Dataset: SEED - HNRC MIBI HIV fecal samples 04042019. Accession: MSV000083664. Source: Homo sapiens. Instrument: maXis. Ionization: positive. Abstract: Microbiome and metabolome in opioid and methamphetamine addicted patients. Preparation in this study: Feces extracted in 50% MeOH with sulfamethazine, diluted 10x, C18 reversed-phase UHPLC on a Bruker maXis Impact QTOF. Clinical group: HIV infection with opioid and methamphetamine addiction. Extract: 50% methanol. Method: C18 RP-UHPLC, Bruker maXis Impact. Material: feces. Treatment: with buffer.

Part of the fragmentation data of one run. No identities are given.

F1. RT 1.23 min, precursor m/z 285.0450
Mz: [110.043, 142.018, 143.025, 144.035, 152.066, 176.007, 178.001]
I: [12.3, 24.2, 10.5, 16.7, 7.9, 100.0, 5.4]

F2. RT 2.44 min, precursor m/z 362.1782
Mz: [86.098, 110.071, 233.125, 362.178]
I: [4.1, 7.2, 4.9, 100.0]

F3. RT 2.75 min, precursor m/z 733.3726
Mz: [200.139, 203.068, 242.150, 286.105, 299.172, 304.115, 317.181, 343.196, 389.203, 399.188, 417.196, 545.258, 626.314, 644.325]
I: [23.5, 19.3, 27.6, 51.0, 40.6, 100.0, 31.8, 22.7, 19.6, 51.8, 37.1, 39.4, 22.0, 36.8]

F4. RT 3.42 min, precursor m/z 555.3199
Mz: [70.066, 72.082, 84.081, 86.097, 101.071, 120.081, 129.104, 136.077, 183.152, 227.104, 229.157, 230.160, 284.130, 355.164]
I: [10.3, 3.6, 5.3, 8.1, 3.6, 5.4, 7.6, 4.2, 5.7, 6.8, 100.0, 10.6, 5.1, 6.9]

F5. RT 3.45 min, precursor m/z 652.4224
Mz: [87.045, 89.061, 131.072, 133.088, 134.091, 175.099, 177.115, 178.119, 221.142, 265.169, 309.198, 635.393, 636.395, 652.419]
I: [6.9, 48.5, 5.4, 100.0, 6.1, 6.9, 44.0, 3.9, 11.2, 5.1, 3.1, 18.4, 7.1, 10.5]

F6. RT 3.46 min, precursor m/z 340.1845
Mz: [89.061, 129.104, 133.088, 136.076, 145.020, 165.052, 177.114, 190.054, 231.118, 337.681, 340.186]
I: [100.0, 41.0, 68.9, 23.4, 29.1, 23.7, 36.5, 26.8, 22.9, 22.9, 50.6]

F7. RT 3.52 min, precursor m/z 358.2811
Mz: [73.030, 86.099, 87.046, 89.062, 102.070, 133.090, 157.112, 177.117, 199.186, 207.062, 225.180, 233.077, 245.192, 355.294]
I: [11.5, 100.0, 12.9, 76.1, 14.3, 93.8, 10.9, 55.6, 42.0, 17.0, 12.0, 25.3, 9.2, 12.2]

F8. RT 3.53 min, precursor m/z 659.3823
Mz: [147.082, 157.067, 159.083, 175.078, 226.164, 228.107, 229.163, 230.167, 246.118, 268.142, 315.142, 333.154, 472.310, 493.309]
I: [14.0, 24.5, 13.5, 21.8, 38.9, 53.1, 100.0, 12.1, 22.4, 11.0, 10.2, 17.6, 10.6, 11.0]

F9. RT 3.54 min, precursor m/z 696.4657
Mz: [87.047, 89.063, 131.076, 133.091, 134.094, 175.104, 177.119, 178.122, 221.148, 265.172, 309.203, 679.439, 680.443, 696.462]
I: [7.3, 52.3, 5.6, 100.0, 7.9, 4.2, 48.0, 5.4, 8.0, 6.3, 4.6, 19.6, 7.0, 17.4]

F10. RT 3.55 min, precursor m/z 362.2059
Mz: [84.082, 89.063, 133.091, 177.117, 362.208]
I: [45.6, 85.9, 43.0, 33.7, 100.0]

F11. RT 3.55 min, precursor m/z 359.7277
Mz: [84.048, 86.100, 89.063, 90.067, 103.043, 133.093, 134.096, 166.095, 177.117, 189.056, 233.078, 277.111, 313.173]
I: [31.2, 60.0, 100.0, 30.8, 30.4, 78.8, 48.8, 58.4, 43.6, 40.4, 34.8, 41.6, 40.0]

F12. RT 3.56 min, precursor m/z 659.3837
Mz: [120.086, 129.108, 157.067, 159.082, 175.078, 226.164, 228.108, 229.164, 246.120, 286.153, 315.142, 333.154, 472.318, 493.312]
I: [25.7, 38.5, 25.9, 12.8, 17.7, 34.8, 40.9, 100.0, 19.3, 14.1, 15.4, 13.2, 17.7, 13.4]

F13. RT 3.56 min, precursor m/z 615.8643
Mz: [70.066, 86.101, 110.074, 120.086, 129.107, 131.087, 136.082, 157.102, 159.083, 171.119, 226.164, 229.164, 493.307, 511.308]
I: [13.1, 25.0, 14.9, 23.6, 30.3, 30.2, 16.9, 20.2, 38.0, 16.4, 19.7, 100.0, 18.9, 14.6]

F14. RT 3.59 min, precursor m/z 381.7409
Mz: [73.031, 89.063, 102.071, 124.086, 133.090, 144.083, 145.024, 166.097, 177.119, 189.052, 218.110, 221.147, 233.079, 359.194]
I: [9.2, 100.0, 12.0, 12.8, 90.3, 10.2, 7.4, 8.2, 50.9, 10.3, 8.6, 11.0, 12.6, 10.3]

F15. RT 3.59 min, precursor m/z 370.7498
Mz: [73.031, 80.059, 84.085, 87.047, 89.063, 102.072, 124.084, 133.091, 155.105, 177.118, 179.132, 199.103, 246.118, 325.219]
I: [17.0, 8.2, 16.8, 20.8, 80.8, 32.0, 7.9, 100.0, 7.3, 29.7, 6.7, 7.0, 6.8, 6.8]

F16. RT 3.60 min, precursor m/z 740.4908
Mz: [87.047, 89.063, 131.075, 133.091, 134.094, 175.103, 177.119, 219.132, 221.147, 265.173, 309.202, 723.465, 724.468, 740.490]
I: [6.8, 55.3, 7.4, 100.0, 8.2, 6.5, 49.9, 4.3, 10.8, 7.3, 4.5, 19.4, 11.5, 20.8]

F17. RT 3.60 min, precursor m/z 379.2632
Mz: [73.032, 89.063, 102.069, 124.084, 129.107, 131.079, 133.091, 136.083, 144.083, 177.119, 217.112, 221.146, 233.078, 234.082]
I: [10.8, 100.0, 15.8, 18.8, 16.7, 13.3, 95.7, 16.0, 11.5, 59.5, 9.9, 10.3, 18.6, 9.5]

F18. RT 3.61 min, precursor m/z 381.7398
Mz: [58.045, 87.047, 89.062, 102.068, 120.080, 129.108, 130.071, 133.091, 144.087, 177.117, 218.106, 221.151, 235.127, 359.188]
I: [15.8, 22.0, 99.3, 18.6, 17.0, 19.6, 16.3, 100.0, 33.9, 47.2, 18.8, 17.6, 16.0, 16.9]

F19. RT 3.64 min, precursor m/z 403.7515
Mz: [80.056, 84.084, 89.062, 102.067, 111.045, 120.084, 124.084, 133.090, 144.081, 166.094, 174.082, 177.117, 277.105, 381.208]
I: [11.6, 10.9, 80.5, 8.2, 10.9, 8.3, 11.9, 100.0, 22.9, 9.4, 8.5, 75.1, 8.5, 9.4]

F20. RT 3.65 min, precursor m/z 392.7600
Mz: [73.031, 80.057, 86.098, 87.047, 89.062, 90.066, 102.072, 120.084, 124.085, 133.089, 136.079, 177.117, 221.138, 233.166]
I: [12.4, 14.0, 6.8, 10.9, 100.0, 7.1, 11.7, 10.2, 20.7, 57.6, 7.2, 29.9, 6.4, 5.6]

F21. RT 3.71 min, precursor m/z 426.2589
Mz: [89.062, 90.065, 102.069, 110.073, 120.083, 124.083, 133.089, 144.080, 166.094, 177.116, 178.119, 218.103, 221.143, 233.075]
I: [100.0, 8.5, 9.6, 11.9, 16.2, 11.1, 93.5, 40.4, 13.6, 58.5, 14.3, 9.4, 17.6, 12.6]

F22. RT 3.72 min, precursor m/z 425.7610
Mz: [73.030, 87.046, 89.062, 102.068, 110.073, 120.082, 124.082, 133.088, 144.080, 166.092, 177.114, 178.117, 221.143, 233.073]
I: [8.6, 9.3, 100.0, 15.2, 9.6, 8.8, 8.4, 91.2, 22.4, 14.6, 62.2, 8.9, 9.7, 15.7]

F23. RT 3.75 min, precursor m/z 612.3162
Mz: [72.082, 130.067, 159.094, 170.062, 171.152, 199.147, 242.153, 243.139, 256.148, 284.145, 345.185, 412.202, 470.274, 486.267]
I: [38.6, 60.4, 60.4, 17.7, 100.0, 23.4, 37.9, 24.5, 41.3, 39.0, 43.7, 22.8, 49.9, 36.7]

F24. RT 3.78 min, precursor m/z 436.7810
Mz: [73.026, 80.056, 87.047, 89.061, 90.063, 102.068, 124.081, 129.105, 133.087, 144.079, 155.101, 177.112, 221.140, 373.126]
I: [8.7, 9.6, 5.8, 79.9, 8.5, 12.7, 9.7, 6.7, 100.0, 4.8, 7.1, 23.9, 5.1, 4.7]

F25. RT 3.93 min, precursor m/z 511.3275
Mz: [80.055, 89.060, 102.067, 124.080, 129.103, 133.085, 144.077, 155.098, 166.089, 177.112, 188.101, 221.138, 229.154, 414.338]
I: [7.6, 67.8, 6.3, 9.9, 5.9, 100.0, 27.9, 6.4, 16.6, 61.2, 8.2, 14.4, 13.7, 9.1]

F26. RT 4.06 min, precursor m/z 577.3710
Mz: [86.097, 89.060, 120.083, 129.104, 131.069, 133.087, 144.078, 166.088, 175.097, 177.112, 178.118, 188.104, 547.631, 547.968]
I: [16.0, 85.1, 21.5, 26.3, 16.3, 100.0, 21.3, 33.5, 14.8, 82.3, 14.3, 23.3, 12.7, 14.6]

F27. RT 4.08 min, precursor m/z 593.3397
Mz: [133.087, 343.168, 344.176, 345.179, 346.182, 468.253, 469.259, 470.263, 591.322, 593.337]
I: [2.6, 56.6, 100.0, 22.1, 2.9, 21.5, 18.3, 5.5, 2.0, 39.6]

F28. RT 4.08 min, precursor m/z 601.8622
Mz: [87.045, 89.061, 102.068, 124.081, 133.087, 134.090, 144.078, 146.094, 166.091, 177.114, 188.105, 199.128, 210.117, 221.139]
I: [5.6, 71.4, 16.7, 9.8, 100.0, 10.1, 33.0, 5.4, 32.6, 64.7, 18.7, 8.9, 6.3, 20.8]

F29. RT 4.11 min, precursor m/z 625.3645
Mz: [344.177, 393.976, 455.992, 468.254, 469.257, 475.997, 477.993, 540.012, 541.012, 558.023, 593.339, 594.344, 622.035, 623.038]
I: [4.9, 3.3, 2.7, 11.2, 3.4, 3.1, 4.6, 12.1, 2.4, 3.9, 9.9, 4.2, 100.0, 25.9]

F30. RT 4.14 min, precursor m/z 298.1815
Mz: [83.086, 122.097, 124.077, 126.094, 152.073, 166.088, 178.088, 180.105, 212.131, 213.140, 225.141, 271.146, 272.154, 285.163]
I: [69.2, 20.2, 24.0, 85.3, 31.4, 90.5, 27.3, 41.2, 36.3, 35.0, 29.2, 20.5, 40.2, 100.0]

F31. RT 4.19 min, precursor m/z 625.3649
Mz: [344.176, 393.974, 455.994, 468.254, 469.258, 476.002, 477.993, 540.012, 541.015, 558.022, 593.337, 594.341, 622.034, 623.038]
I: [3.1, 2.8, 2.6, 7.4, 2.0, 2.8, 6.2, 11.3, 2.3, 3.6, 5.1, 2.5, 100.0, 24.0]

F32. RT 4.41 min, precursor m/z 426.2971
Mz: [93.070, 114.066, 133.102, 145.100, 294.235, 408.291, 409.290, 424.282, 426.296]
I: [5.9, 12.5, 5.4, 7.7, 5.5, 12.9, 6.1, 9.4, 100.0]

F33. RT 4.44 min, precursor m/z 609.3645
Mz: [129.101, 180.101, 301.156, 303.172, 319.166, 320.171, 345.179, 359.200, 360.201, 470.262, 484.280, 485.285, 486.242, 609.363]
I: [6.3, 7.1, 11.9, 10.2, 100.0, 19.7, 7.3, 46.9, 14.6, 4.7, 91.2, 27.1, 11.8, 63.4]

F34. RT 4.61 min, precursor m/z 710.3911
Mz: [129.101, 331.169, 343.164, 344.170, 456.245, 460.222, 468.246, 469.253, 583.296, 584.292, 585.308, 586.309, 708.380, 710.389]
I: [10.6, 10.2, 76.4, 12.0, 17.4, 7.3, 9.9, 7.0, 7.1, 6.8, 100.0, 25.4, 10.9, 23.2]

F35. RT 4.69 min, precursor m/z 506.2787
Mz: [213.168, 233.146, 355.230, 355.264, 356.268, 373.275, 374.276, 413.266, 447.238]
I: [5.9, 5.5, 9.9, 100.0, 29.3, 5.7, 5.5, 20.2, 5.7]

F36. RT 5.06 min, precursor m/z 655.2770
Mz: [622.029, 655.276]
I: [3.5, 100.0]

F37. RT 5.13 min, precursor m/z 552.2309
Mz: [395.227, 396.229, 397.230, 413.237, 414.241, 431.246, 493.193, 494.197, 495.197, 511.202, 512.209, 513.200, 529.215, 530.216]
I: [100.0, 30.4, 6.5, 68.6, 19.1, 18.3, 93.3, 32.1, 10.9, 97.5, 34.7, 12.8, 49.7, 18.8]

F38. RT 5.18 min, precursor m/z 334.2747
Mz: [80.049, 334.274]
I: [16.7, 100.0]

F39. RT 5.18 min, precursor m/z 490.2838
Mz: [95.086, 147.115, 161.134, 163.148, 175.148, 181.121, 215.180, 221.153, 243.211, 263.201, 321.256, 339.268, 357.279, 358.282]
I: [5.9, 6.9, 5.4, 5.5, 10.9, 6.4, 8.9, 5.5, 6.5, 7.3, 9.3, 8.1, 100.0, 29.1]

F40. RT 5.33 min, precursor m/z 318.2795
Mz: [80.049, 218.194, 318.278]
I: [41.9, 4.9, 100.0]

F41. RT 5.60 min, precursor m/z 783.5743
Mz: [309.258, 310.261, 319.242, 327.269, 337.253, 338.257, 355.264, 356.268, 357.272, 373.274, 374.278, 375.281, 391.284, 392.288]
I: [53.0, 14.0, 3.4, 3.9, 19.7, 5.9, 82.6, 22.2, 3.3, 100.0, 27.3, 3.6, 43.6, 12.5]

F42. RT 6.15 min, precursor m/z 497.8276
Mz: [89.062, 133.088, 144.079, 147.083, 173.099, 177.115, 191.111, 305.163, 349.190, 393.217, 437.243, 451.237, 481.272, 495.267]
I: [71.5, 100.0, 20.9, 36.1, 15.6, 43.9, 21.0, 28.4, 35.0, 40.4, 48.2, 19.6, 43.7, 34.2]

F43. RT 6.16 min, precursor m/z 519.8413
Mz: [89.061, 102.070, 133.088, 144.080, 147.084, 177.115, 191.110, 305.162, 349.192, 393.217, 437.244, 481.271, 482.272, 495.265]
I: [63.9, 13.5, 100.0, 22.1, 31.8, 46.1, 15.4, 13.6, 19.8, 26.6, 37.1, 42.4, 12.6, 20.9]

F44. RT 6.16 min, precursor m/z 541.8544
Mz: [89.061, 133.088, 144.079, 147.083, 166.092, 177.115, 221.143, 259.209, 349.188, 393.217, 437.244, 481.271, 525.299, 539.293]
I: [63.1, 100.0, 22.7, 24.9, 16.4, 47.7, 13.7, 14.5, 22.9, 26.9, 27.2, 36.3, 35.5, 23.5]

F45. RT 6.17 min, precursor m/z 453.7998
Mz: [89.061, 133.088, 147.083, 177.116, 191.111, 259.211, 261.137, 277.100, 305.163, 349.190, 393.215, 407.213, 437.248, 451.239]
I: [75.0, 100.0, 96.8, 30.8, 45.7, 22.5, 31.9, 19.6, 39.0, 40.2, 72.7, 23.9, 36.2, 54.8]

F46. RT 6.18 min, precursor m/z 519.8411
Mz: [89.061, 133.088, 144.079, 147.083, 166.092, 177.116, 191.110, 259.207, 349.189, 393.217, 437.244, 451.240, 481.270, 495.266]
I: [67.5, 100.0, 20.7, 34.8, 14.4, 38.5, 19.6, 13.3, 19.6, 19.5, 33.1, 14.9, 41.9, 15.7]

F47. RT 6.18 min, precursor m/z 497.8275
Mz: [89.061, 102.070, 133.088, 144.079, 147.083, 177.116, 261.137, 305.163, 349.192, 393.218, 437.244, 451.239, 481.271, 495.267]
I: [78.7, 14.7, 100.0, 20.9, 58.1, 36.9, 17.5, 30.0, 22.3, 32.3, 68.2, 24.9, 49.9, 41.5]

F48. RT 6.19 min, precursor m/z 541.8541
Mz: [89.062, 133.088, 144.080, 147.083, 166.092, 177.116, 221.143, 305.163, 393.218, 437.243, 481.270, 495.269, 525.297, 539.294]
I: [70.7, 100.0, 34.9, 24.9, 20.1, 69.5, 17.0, 16.3, 26.1, 31.0, 38.6, 19.8, 30.8, 17.8]

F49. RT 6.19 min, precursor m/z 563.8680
Mz: [89.061, 124.082, 133.088, 144.079, 147.084, 155.101, 166.093, 177.116, 191.109, 349.190, 393.217, 437.242, 481.272, 525.299]
I: [63.4, 18.4, 100.0, 31.1, 25.0, 13.2, 19.2, 46.4, 13.2, 12.5, 22.9, 23.7, 34.0, 31.5]

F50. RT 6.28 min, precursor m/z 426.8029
Mz: [90.055, 223.139, 241.146, 259.159, 266.179, 267.182, 272.222, 284.190, 285.194, 302.200, 310.169, 311.172, 328.179, 329.183]
I: [36.7, 16.1, 11.8, 11.2, 79.9, 14.3, 11.0, 60.6, 13.6, 33.7, 100.0, 14.0, 62.1, 16.4]

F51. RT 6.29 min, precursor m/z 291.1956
Mz: [90.056, 95.083, 128.000, 217.051, 223.135, 225.154, 241.150, 254.214, 259.158, 266.179, 267.183, 284.153, 284.189, 285.195]
I: [7.4, 8.2, 8.3, 11.5, 33.5, 12.6, 13.9, 6.9, 12.7, 100.0, 22.4, 8.5, 91.3, 21.2]

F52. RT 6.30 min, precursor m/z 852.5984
Mz: [272.222, 310.169, 311.126, 316.186, 328.180, 399.217, 493.406, 537.395, 581.384, 582.387, 583.388, 757.470, 758.475]
I: [2.2, 11.2, 2.6, 100.0, 10.7, 4.8, 2.1, 4.1, 57.5, 19.7, 3.2, 9.4, 3.2]

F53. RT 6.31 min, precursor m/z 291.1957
Mz: [81.996, 128.002, 142.992, 223.136, 225.152, 241.150, 243.164, 254.212, 259.159, 266.179, 267.184, 282.172, 284.188, 285.195]
I: [9.3, 9.5, 8.5, 23.6, 17.8, 18.1, 16.3, 11.7, 10.4, 100.0, 11.0, 10.3, 74.0, 12.7]

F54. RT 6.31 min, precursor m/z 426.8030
Mz: [90.055, 183.174, 223.137, 241.147, 259.160, 266.179, 267.184, 284.190, 285.193, 302.200, 310.168, 311.174, 328.180, 329.185]
I: [30.9, 9.3, 17.2, 17.6, 15.5, 94.9, 12.3, 85.3, 13.3, 28.0, 100.0, 22.5, 57.3, 13.6]

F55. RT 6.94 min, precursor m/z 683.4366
Mz: [682.841, 683.435, 683.575]
I: [0.7, 100.0, 0.8]

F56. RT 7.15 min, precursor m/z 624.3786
Mz: [393.972, 475.995, 477.990, 540.007, 558.017, 622.029, 624.381]
I: [2.4, 2.4, 4.1, 11.3, 3.4, 100.0, 2.1]

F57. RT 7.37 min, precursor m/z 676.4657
Mz: [101.060, 121.062, 145.087, 147.078, 165.093, 233.141, 233.193, 277.220, 278.222, 676.462]
I: [100.0, 7.5, 6.4, 7.8, 12.8, 11.3, 28.8, 34.1, 9.5, 56.2]

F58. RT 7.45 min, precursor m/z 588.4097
Mz: [95.085, 101.060, 128.949, 233.191, 277.221, 278.217, 586.060, 588.407]
I: [9.1, 100.0, 8.1, 25.4, 8.4, 8.1, 8.9, 16.4]

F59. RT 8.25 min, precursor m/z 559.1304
Mz: [209.029, 223.063, 224.063, 225.064, 268.995, 282.049, 284.050, 300.066, 301.057, 301.213, 356.068, 357.068, 358.067, 559.131]
I: [6.3, 15.0, 6.6, 11.5, 6.4, 6.9, 6.7, 6.2, 7.5, 8.9, 7.4, 22.5, 9.6, 100.0]

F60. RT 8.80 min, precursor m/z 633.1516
Mz: [223.063, 224.067, 268.995, 281.055, 282.052, 283.049, 285.010, 343.017, 355.067, 356.070, 357.069, 358.070, 373.098, 633.150]
I: [6.6, 6.5, 6.0, 5.6, 5.8, 7.0, 4.4, 4.6, 9.2, 12.0, 28.2, 5.8, 4.6, 100.0]

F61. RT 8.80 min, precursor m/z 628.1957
Mz: [73.047, 207.032, 223.064, 224.063, 225.043, 267.000, 281.052, 285.009, 299.063, 341.018, 355.070, 356.071, 357.068, 371.103]
I: [10.8, 15.1, 43.4, 11.8, 16.9, 28.1, 39.9, 28.1, 26.0, 18.5, 100.0, 36.7, 21.7, 21.0]

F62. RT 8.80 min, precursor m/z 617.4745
Mz: [269.938, 289.943, 331.954, 351.961, 393.970, 413.979, 415.972, 455.988, 475.996, 477.989, 540.007, 558.018, 615.460, 617.475]
I: [8.6, 7.6, 8.0, 9.6, 19.3, 16.8, 13.6, 19.6, 22.9, 32.0, 100.0, 26.4, 25.7, 81.3]

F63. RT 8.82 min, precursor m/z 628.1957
Mz: [73.046, 207.033, 223.064, 225.045, 266.999, 281.051, 285.010, 299.062, 341.018, 355.070, 356.070, 357.069, 359.029, 371.101]
I: [17.4, 12.8, 54.1, 14.6, 32.6, 45.6, 32.2, 22.8, 17.8, 100.0, 42.8, 21.7, 18.3, 14.8]

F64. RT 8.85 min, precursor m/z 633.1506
Mz: [223.065, 225.043, 225.064, 267.000, 283.045, 287.009, 301.067, 355.068, 356.070, 357.070, 361.028, 515.483, 631.478, 633.151]
I: [7.3, 5.8, 6.4, 11.2, 6.8, 5.7, 7.1, 8.0, 13.1, 26.2, 4.6, 4.5, 6.6, 100.0]

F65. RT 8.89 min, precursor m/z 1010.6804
Mz: [133.085, 233.169, 254.215, 562.650, 1010.673]
I: [5.9, 4.7, 5.1, 5.2, 100.0]

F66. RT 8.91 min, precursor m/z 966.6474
Mz: [117.090, 254.212, 255.214, 945.677, 966.648]
I: [1.4, 2.0, 2.0, 1.8, 100.0]

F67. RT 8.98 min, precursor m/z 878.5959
Mz: [254.213, 255.215, 298.235, 536.505, 537.499, 554.509, 599.438, 644.433, 661.437, 858.619, 878.596]
I: [2.6, 2.1, 0.6, 1.0, 0.6, 0.8, 1.0, 0.8, 0.6, 0.7, 100.0]

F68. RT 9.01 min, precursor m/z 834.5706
Mz: [254.211, 255.214, 632.429, 661.438, 834.570]
I: [1.5, 0.8, 0.5, 0.5, 100.0]

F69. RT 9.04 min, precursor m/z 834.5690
Mz: [166.089, 166.589, 637.436, 834.571]
I: [1.8, 1.6, 1.6, 100.0]

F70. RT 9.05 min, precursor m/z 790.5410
Mz: [133.084, 254.209, 255.212, 619.501, 620.490, 790.544]
I: [0.6, 0.6, 1.0, 1.0, 0.8, 100.0]

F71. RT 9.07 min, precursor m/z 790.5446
Mz: [184.074, 254.210, 358.760, 619.493, 620.501, 699.505, 770.568, 771.588, 788.539, 790.545]
I: [1.1, 0.8, 0.6, 2.8, 1.0, 0.6, 0.6, 0.6, 0.6, 100.0]

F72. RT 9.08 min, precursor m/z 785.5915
Mz: [117.091, 184.073, 254.212, 298.236, 586.384, 615.460, 617.474, 619.493, 620.498, 768.560, 783.495, 783.572, 785.585]
I: [18.9, 26.8, 100.0, 34.9, 25.7, 20.8, 24.8, 87.1, 24.6, 28.3, 35.1, 36.2, 19.5]

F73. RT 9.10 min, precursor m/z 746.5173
Mz: [745.504, 746.177, 746.519]
I: [0.6, 0.5, 100.0]

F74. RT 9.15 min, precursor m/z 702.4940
Mz: [431.274, 643.435, 645.441, 661.449, 663.457, 664.458, 699.518, 702.493]
I: [0.6, 1.0, 1.4, 0.5, 2.9, 1.5, 0.8, 100.0]

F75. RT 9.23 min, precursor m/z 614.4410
Mz: [164.921, 184.886, 245.229, 281.240, 295.228, 337.233, 339.250, 354.079, 614.439]
I: [1.8, 3.7, 2.0, 2.2, 2.4, 7.8, 13.8, 1.8, 100.0]

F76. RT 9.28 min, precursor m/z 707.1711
Mz: [223.063, 225.062, 282.049, 283.051, 301.064, 355.070, 356.070, 357.068, 359.029, 361.026, 372.105, 373.097, 431.087, 707.169]
I: [5.5, 4.7, 5.2, 5.8, 4.1, 10.4, 6.6, 16.0, 3.8, 4.2, 4.6, 4.0, 6.4, 100.0]

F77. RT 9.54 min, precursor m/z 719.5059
Mz: [164.923, 252.271, 264.268, 324.205, 506.492, 581.449, 582.458, 601.413, 603.432, 625.419, 657.501, 716.498, 717.560, 719.505]
I: [6.0, 8.2, 13.6, 6.8, 5.9, 8.3, 7.5, 5.7, 6.5, 6.5, 8.7, 6.0, 6.2, 100.0]

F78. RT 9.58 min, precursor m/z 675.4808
Mz: [137.130, 247.247, 283.263, 339.272, 357.279, 358.288, 395.277, 536.538, 538.517, 539.531, 619.429, 673.504, 675.482]
I: [2.1, 2.2, 3.1, 2.0, 9.9, 2.9, 3.8, 7.2, 6.8, 2.7, 2.4, 5.2, 100.0]

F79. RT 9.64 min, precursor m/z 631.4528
Mz: [223.067, 299.067, 337.161, 355.073, 356.069, 357.070, 631.456]
I: [4.3, 4.2, 4.7, 10.6, 5.5, 3.9, 100.0]

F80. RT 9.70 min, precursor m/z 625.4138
Mz: [393.972, 455.987, 475.996, 477.991, 540.008, 541.004, 558.016, 622.029, 623.032, 625.411]
I: [3.2, 2.4, 2.4, 4.4, 12.2, 2.2, 3.8, 100.0, 23.8, 2.6]

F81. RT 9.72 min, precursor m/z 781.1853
Mz: [223.065, 267.001, 281.051, 283.050, 299.060, 343.016, 355.070, 356.072, 357.068, 359.029, 372.103, 373.100, 625.420, 781.186]
I: [5.2, 4.6, 4.4, 4.3, 5.1, 4.3, 13.3, 7.9, 10.5, 4.2, 5.0, 5.7, 7.6, 100.0]

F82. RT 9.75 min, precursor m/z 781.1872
Mz: [281.050, 282.053, 283.048, 299.060, 341.020, 355.073, 356.071, 357.065, 361.023, 371.101, 372.098, 373.093, 625.419, 781.187]
I: [8.8, 6.7, 6.8, 8.3, 5.8, 10.0, 17.0, 7.2, 8.5, 5.6, 10.9, 6.0, 17.1, 100.0]

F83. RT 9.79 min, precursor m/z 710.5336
Mz: [284.812, 414.300, 454.294, 455.297, 456.304, 645.454, 707.156, 708.160, 708.491, 710.532]
I: [5.8, 6.6, 54.0, 22.0, 6.7, 6.5, 6.8, 10.1, 5.4, 100.0]

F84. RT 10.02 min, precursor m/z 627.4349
Mz: [90.974, 325.220, 343.220, 344.226, 345.237, 355.071, 624.032, 625.039, 625.392, 625.478, 627.435]
I: [5.7, 6.6, 8.6, 6.4, 15.8, 16.5, 47.9, 10.8, 76.2, 12.3, 100.0]

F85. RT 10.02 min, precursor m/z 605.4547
Mz: [80.949, 267.136, 324.206, 325.209, 326.224, 327.227, 356.190, 602.532, 603.433, 603.541, 605.455]
I: [6.6, 9.4, 18.6, 6.7, 6.6, 5.0, 4.2, 6.6, 15.2, 6.7, 100.0]

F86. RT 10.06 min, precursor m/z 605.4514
Mz: [80.948, 227.102, 267.134, 324.205, 325.210, 326.215, 327.229, 602.428, 602.533, 603.427, 605.451]
I: [7.9, 9.6, 12.7, 16.8, 11.5, 9.2, 6.1, 7.0, 10.0, 10.0, 100.0]

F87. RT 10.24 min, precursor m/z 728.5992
Mz: [252.268, 264.268, 265.272, 266.283, 282.281, 284.292, 530.527, 531.528, 532.541, 548.541, 657.504, 685.432, 710.589, 711.585]
I: [13.1, 100.0, 22.3, 6.1, 13.7, 3.7, 4.1, 5.3, 3.6, 21.5, 5.3, 6.5, 10.7, 5.2]

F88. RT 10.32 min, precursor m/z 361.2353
Mz: [90.977, 268.305, 361.233]
I: [6.2, 4.8, 100.0]

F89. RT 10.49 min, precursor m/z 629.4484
Mz: [285.010, 355.069, 357.072, 626.396, 627.414, 629.451]
I: [4.4, 9.8, 5.1, 28.7, 8.2, 100.0]

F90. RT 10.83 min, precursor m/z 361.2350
Mz: [90.979, 158.967, 361.235]
I: [6.7, 6.5, 100.0]

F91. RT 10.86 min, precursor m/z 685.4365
Mz: [685.436, 685.537]
I: [100.0, 0.7]
